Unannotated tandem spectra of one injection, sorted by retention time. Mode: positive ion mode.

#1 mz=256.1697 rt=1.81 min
Peak m/z | int
89.060 | 2.44
133.085 | 11.22
151.096 | 1.73
177.109 | 2.96
195.124 | 1.68
239.148 | 100.00
240.155 | 10.96

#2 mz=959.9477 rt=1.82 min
Peak m/z | int
131.849 | 7.89
539.019 | 17.48
695.228 | 7.25
768.730 | 17.27
772.681 | 3.63
820.861 | 7.46
844.272 | 18.13
846.806 | 8.53
863.195 | 10.45
865.639 | 13.43
869.169 | 16.63
957.988 | 10.24
959.962 | 100.00

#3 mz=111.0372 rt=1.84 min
Peak m/z | int
96.012 | 16.37
97.027 | 36.06
99.534 | 100.00
102.530 | 7.16

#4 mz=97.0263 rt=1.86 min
Peak m/z | int
96.969 | 24.06
97.007 | 100.00

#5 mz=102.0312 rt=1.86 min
Peak m/z | int
84.958 | 100.00
85.345 | 11.93
97.032 | 39.99
100.032 | 30.52

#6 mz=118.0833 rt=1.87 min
Peak m/z | int
101.021 | 10.95
118.085 | 100.00

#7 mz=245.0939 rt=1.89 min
Peak m/z | int
130.062 | 7.89
173.133 | 10.66
198.954 | 8.42
219.084 | 7.10
221.924 | 12.10
245.097 | 100.00

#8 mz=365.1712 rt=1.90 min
Peak m/z | int
220.901 | 96.96
237.909 | 76.95
262.155 | 100.00
283.853 | 48.48
293.020 | 56.94
314.909 | 43.08
326.004 | 66.95
338.298 | 57.69
340.344 | 14.62
357.911 | 46.94
363.177 | 83.08

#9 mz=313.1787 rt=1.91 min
Peak m/z | int
145.082 | 76.24
149.056 | 38.12
164.177 | 11.02
169.058 | 65.26
207.121 | 66.95
209.123 | 45.75
217.123 | 46.62
229.114 | 70.34
240.153 | 52.52
251.124 | 44.92
251.155 | 76.24
251.937 | 22.03
258.893 | 100.00
270.171 | 70.34
276.911 | 77.11
294.917 | 80.49
295.921 | 33.05

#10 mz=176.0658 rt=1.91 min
Peak m/z | int
97.967 | 63.24
130.010 | 61.30
133.039 | 87.09
140.960 | 33.55
141.051 | 100.00
147.037 | 74.84
154.055 | 76.80
154.076 | 23.23
158.002 | 60.65
158.975 | 69.66

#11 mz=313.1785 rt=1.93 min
Peak m/z | int
101.058 | 68.70
103.071 | 49.57
107.065 | 41.30
133.082 | 30.86
133.097 | 39.14
145.086 | 100.00
145.132 | 15.22
163.112 | 9.13
177.110 | 16.09
189.110 | 84.32
207.117 | 61.30
224.912 | 20.43
225.121 | 11.30
254.201 | 44.78
276.908 | 28.26
299.898 | 22.61
311.227 | 43.06

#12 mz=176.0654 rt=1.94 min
Peak m/z | int
105.018 | 3.43
123.036 | 11.27
132.045 | 6.93
140.957 | 7.56
154.062 | 21.78
155.059 | 10.44
156.972 | 1.12
163.025 | 3.36
176.069 | 100.00

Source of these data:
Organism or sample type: Homo sapiens
MS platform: maXis
Study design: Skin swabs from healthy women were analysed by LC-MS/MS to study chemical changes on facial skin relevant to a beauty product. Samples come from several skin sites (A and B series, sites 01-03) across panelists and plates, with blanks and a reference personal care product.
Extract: ethanol-water 1:1
Method: C18 reverse phase, ESI positive, maXis
Clinical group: healthy
Material: facial skin swab
Project: Shiseido skin samples
